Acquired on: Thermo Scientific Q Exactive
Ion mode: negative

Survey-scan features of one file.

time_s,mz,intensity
153,539.252,1.5e5
153,459.333,1.4e5
153,434.556,1.2e5
153,765.547,1.2e5
153,524.270,1.0e5
153,122.025,9.8e4
153,257.240,3.3e5
153,225.025,1.3e5
153,747.599,1.1e5
153,311.223,9.6e4
153,250.003,6.2e4
153,104.458,3.9e4
154,401.291,3.1e5
154,106.041,3.0e5
154,182.825,2.4e5
154,715.609,1.9e5
154,791.552,1.5e5
154,722.599,1.5e5
154,224.028,1.4e5
154,764.543,1.3e5
154,237.150,1.2e5
154,775.630,6.1e4
154,119.976,6.1e4
154,100.856,5.2e4
155,694.568,3.8e5
155,255.102,3.6e5
155,373.261,3.5e5
155,100.737,2.8e5
155,240.059,2.3e5
155,269.249,2.3e5
155,283.415,2.1e5
155,496.239,1.3e5
155,253.145,1.3e5
155,119.947,1.2e5
155,126.031,1.1e5
155,118.005,3.8e4
155,372.275,2.5e5
155,271.228,2.0e5
155,248.973,1.9e5
155,457.173,1.6e5
155,293.179,1.5e5
155,415.307,1.5e5
155,249.052,1.2e5
155,100.869,5.7e4
156,666.536,3.6e5
156,165.894,3.2e5
156,164.035,1.8e5
156,451.306,1.6e5
156,133.992,1.2e5
156,390.206,1.1e5
156,156.103,6.7e4
156,763.521,6.7e4
156,218.896,6.3e4
156,94.083,6.0e4
156,90.019,3.7e4
156,659.547,2.7e5
156,333.091,2.0e5
156,78.897,1.6e5
156,487.400,1.5e5
156,688.582,1.4e5
156,669.164,1.3e5
156,100.986,1.2e5
156,441.232,1.1e5
156,84.009,1.1e5
156,140.986,8.2e4
156,585.510,6.1e4
156,160.911,4.4e4
157,297.244,3.7e5
157,214.109,2.4e5
157,511.220,2.1e5
157,297.047,1.5e5
157,180.827,1.4e5
157,449.258,1.4e5
157,407.257,1.2e5
157,371.281,1.2e5
157,97.450,1.2e5
157,92.051,1.0e5
157,192.049,1.7e5
157,347.244,1.3e5
157,127.076,9.6e4
157,512.268,9.6e4
157,158.912,7.1e4
158,443.223,1.1e5
158,156.998,8.0e4
158,421.227,2.3e5
158,389.207,2.3e5
158,312.172,1.3e5
158,279.124,1.2e5
158,449.173,1.0e5
158,94.030,8.7e4
158,660.550,8.4e4
158,74.024,8.4e4
158,159.103,6.7e4
159,163.076,4.0e5
159,202.051,3.8e5
159,333.229,2.4e5
159,470.243,2.3e5
159,413.197,2.1e5
159,224.056,1.7e5
159,111.020,1.7e5
159,208.935,1.7e5
159,96.960,1.4e5
159,461.348,1.3e5
159,373.046,1.2e5
159,489.171,1.0e5
159,453.204,7.9e4
159,125.097,7.8e4
159,353.200,6.7e4
159,266.078,6.3e4
160,179.038,3.4e5
160,257.240,2.2e5
160,403.270,1.7e5
160,445.199,1.6e5
160,98.025,1.6e5
160,137.024,1.1e5
160,487.174,1.1e5
160,227.104,8.2e4
160,210.932,8.0e4
160,409.273,7.9e4
160,221.082,6.9e4
160,212.129,6.9e4
160,313.239,6.4e4
160,391.050,5.8e4
160,421.253,5.6e4
160,139.015,5.6e4
160,283.192,5.3e4
160,133.066,5.1e4
160,142.051,5.1e4
160,130.944,2.3e5
160,132.045,1.3e5
160,213.150,1.1e5
160,191.108,9.7e4
160,373.296,9.4e4
160,309.174,7.9e4
160,169.850,6.9e4
160,232.979,6.8e4
160,196.073,6.7e4
160,203.083,6.4e4
160,215.015,6.2e4
160,266.151,5.5e4
160,123.902,5.4e4
160,126.953,5.4e4
160,349.202,5.3e4
160,180.067,5.0e4
160,315.254,4.9e4
160,685.544,4.9e4
160,173.118,4.6e4
161,114.936,2.6e5
161,145.087,1.2e5
161,255.365,1.1e5
161,134.025,8.5e4
161,132.082,7.0e4
161,196.025,6.8e4
161,340.203,6.6e4
161,298.157,6.1e4
161,655.552,5.2e4
161,427.287,5.0e4
161,95.976,4.5e4
161,92.975,4.4e4
161,173.082,4.3e4
161,140.919,3.3e5
161,116.934,1.1e5
161,100.934,1.0e5
161,309.101,9.0e4
161,138.056,8.3e4
161,78.941,8.2e4
161,155.071,7.8e4
161,116.921,7.4e4
161,185.118,7.4e4
161,199.134,6.8e4
161,130.059,6.3e4
161,136.991,5.8e4
161,156.005,5.6e4
161,627.521,5.4e4
161,448.175,5.3e4
161,90.028,5.1e4
161,97.029,4.5e4
161,182.989,4.3e4
161,467.102,4.0e4
161,77.015,3.9e4
162,144.111,1.3e5
162,213.015,1.2e5
162,183.005,1.1e5
162,158.127,9.4e4
162,80.940,9.2e4
162,99.926,8.3e4
162,149.061,8.3e4
162,87.003,7.3e4
162,120.020,7.0e4
162,165.056,6.4e4
162,168.030,6.1e4
162,283.418,6.0e4
162,197.020,5.8e4
162,95.010,5.8e4
162,239.129,5.8e4
162,181.992,5.7e4
162,132.923,5.6e4
162,192.030,5.5e4
162,100.946,5.0e4
162,279.233,5.0e4
162,169.123,4.9e4
162,123.056,4.5e4
162,101.981,4.3e4
162,215.093,4.0e4
162,201.113,3.5e4
162,169.087,1.6e5
162,113.061,8.5e4
162,149.009,8.2e4
162,200.093,7.9e4
162,171.066,7.1e4
162,181.018,6.0e4
162,200.986,5.0e4
162,166.040,4.8e4
162,110.025,4.8e4
162,211.098,4.7e4
162,141.056,4.4e4
163,142.917,3.7e5
163,169.098,2.6e5
163,182.046,2.4e5
163,142.087,2.3e5
163,225.062,2.2e5
163,131.071,1.5e5
163,107.050,7.8e4
163,74.024,5.9e4
163,118.918,5.7e4
163,217.042,5.5e4
163,144.067,5.0e4
163,285.207,4.9e4
163,271.228,4.3e4
163,120.045,4.2e4
163,159.066,4.2e4
163,158.956,4.1e4
163,136.015,4.0e4
164,218.046,2.8e5
164,130.066,1.7e5
164,154.015,1.6e5
164,187.098,1.3e5
164,181.009,1.0e5
164,201.067,5.9e4
164,160.040,5.3e4
164,177.997,4.6e4
164,167.038,3.7e4
164,129.019,3.6e4
164,190.051,4.2e5
164,491.359,2.8e5
164,146.061,9.7e4
164,91.030,6.0e4
164,405.286,5.4e4
164,110.036,3.7e4
165,395.244,7.6e4
165,117.929,5.7e4
165,107.036,4.8e4
165,157.051,4.1e4
165,157.041,3.6e4
165,254.882,1.6e5
165,254.961,3.7e4
167,336.899,9.9e4
167,120.987,7.4e4
167,180.842,4.9e4
167,195.033,4.5e4
167,466.302,4.2e4
167,217.062,7.4e4
167,108.022,7.4e4
168,121.072,7.4e4
168,278.001,3.6e4
168,122.033,3.7e5
168,299.027,4.5e4
169,196.994,1.1e5
169,94.951,6.2e4
169,136.017,5.0e4
169,116.051,4.9e4
169,129.050,4.1e4
169,885.550,1.6e5
169,514.284,1.2e5
169,137.987,1.1e5
169,389.050,9.7e4
169,165.019,6.2e4
169,339.928,4.4e4
169,94.951,4.4e4
169,120.988,4.3e4
169,155.083,4.1e4
170,122.025,7.9e4
170,401.041,4.0e4
170,272.883,3.6e4
171,100.004,5.1e4
171,128.072,4.1e4
171,187.134,3.8e4
172,178.844,5.3e4
173,209.046,1.3e5
173,252.884,1.6e5
173,95.010,5.8e4
173,121.072,5.1e4
175,251.013,5.8e4
175,427.170,5.4e4
175,327.077,4.6e4
175,357.062,3.6e4
175,80.894,3.5e4
175,365.247,3.9e5
175,393.278,3.0e5
175,248.080,1.7e5
175,309.102,6.2e4
175,206.082,4.3e4
175,192.067,3.7e4
176,247.018,3.7e4
176,114.896,3.7e4
176,142.973,1.5e5
176,140.976,1.5e5
176,138.876,1.5e5
176,195.976,1.4e5
176,193.979,1.2e5
176,252.942,9.7e4
176,766.540,8.8e4
176,92.025,7.7e4
176,197.973,6.6e4
176,762.509,6.4e4
176,97.965,6.0e4
176,738.508,4.6e4
176,116.004,4.5e4
177,330.919,3.9e5
177,71.014,2.3e5
177,70.946,2.0e5
177,198.954,1.9e5
177,132.900,1.9e5
177,72.943,1.7e5
177,242.176,1.1e5
177,128.999,1.1e5
177,329.923,9.6e4
177,130.996,7.5e4
177,140.873,6.3e4
177,278.975,5.8e4
177,816.532,5.3e4
177,200.932,4.5e4
177,222.991,4.3e4
177,254.939,4.2e4
177,198.935,3.7e4
178,96.922,3.0e5
178,258.921,2.5e5
178,173.004,2.3e5
178,172.040,2.3e5
178,130.957,2.1e5
178,136.878,1.7e5
178,276.978,1.4e5
178,276.932,1.3e5
178,108.902,1.2e5
178,241.031,9.9e4
178,171.056,9.3e4
178,132.954,8.4e4
178,311.912,8.3e4
178,110.899,7.5e4
178,300.968,7.3e4
178,195.033,7.2e4
178,197.808,6.5e4
178,257.925,6.2e4
178,141.046,4.9e4
178,204.015,4.7e4
178,840.577,4.5e4
178,197.958,4.4e4
178,446.106,4.0e4
178,226.145,4.0e4
178,243.028,3.8e4
178,275.982,3.8e4
178,221.053,3.7e4
178,844.564,3.7e4
178,98.967,3.8e5
178,312.909,3.3e5
178,115.004,1.6e5
178,175.001,9.4e4
178,149.024,8.5e4
178,154.881,7.0e4
178,130.015,6.6e4
178,153.031,5.9e4
178,225.026,5.8e4
178,868.608,4.5e4
178,259.921,4.0e4
178,214.988,3.5e4
179,152.884,1.8e5
179,164.838,8.5e4
179,242.104,7.7e4
179,246.914,3.7e4
179,162.842,2.5e5
179,164.839,2.2e5
179,209.934,2.2e5
179,150.887,1.8e5
179,268.801,1.3e5
179,252.979,1.3e5
179,137.036,9.8e4
179,166.835,8.2e4
179,220.971,6.9e4
179,266.804,6.9e4
179,166.837,6.6e4
179,293.029,5.6e4
179,212.840,4.1e4
179,233.003,3.6e4
180,270.798,8.2e4
180,182.930,8.0e4
180,134.845,3.6e4
180,168.832,3.4e4
181,74.962,1.8e5
181,209.949,9.9e4
181,127.015,8.6e4
